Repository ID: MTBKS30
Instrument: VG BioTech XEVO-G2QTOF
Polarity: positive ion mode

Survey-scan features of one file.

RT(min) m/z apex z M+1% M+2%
1.63 232.159 1.9e2 - - -
1.63 335.943 1.3e2 - - -
1.63 190.073 3.0e2 - - -
1.63 292.027 1.7e2 - - -
1.63 128.020 1.5e2 - - -
1.64 113.959 1.3e2 - - -
1.64 172.062 3.0e2 - - -
1.64 242.067 2.6e2 - - -
1.64 199.147 2.1e2 - - -
1.64 242.146 1.7e2 - - -
1.64 157.095 1.5e2 - - -
1.66 127.039 3.4e2 - - -
1.66 232.154 2.5e2 - - -
1.66 143.956 1.6e2 - - -
1.66 130.006 1.9e2 - - -
1.67 199.152 4.4e2 - - -
1.67 113.964 2.3e2 - - -
1.67 293.031 1.9e2 - - -
1.67 215.143 1.4e2 - - -
1.68 381.085 1.4e2 - - -
1.68 202.958 1.2e2 - - -
1.68 188.090 3.3e2 - - -
1.68 151.034 1.9e2 - - -
1.68 117.935 1.8e2 - - -
1.68 135.945 1.7e2 - - -
1.69 97.965 1.3e2 - - -
1.69 98.983 1.5e2 - - -
1.69 102.012 1.2e2 - - -
1.69 159.961 1.2e2 - - -
1.70 143.962 1.8e2 - - -
1.70 96.961 1.5e2 - - -
1.70 204.031 1.4e2 - - -
1.70 381.077 1.3e2 - - -
1.70 344.083 5.6e2 - - -
1.70 190.072 3.5e2 - - -
1.70 129.014 2.0e2 - - -
1.70 157.011 1.7e2 - - -
1.72 204.086 5.4e2 - - -
1.72 157.049 1.8e2 - - -
1.72 190.079 1.2e2 - - -
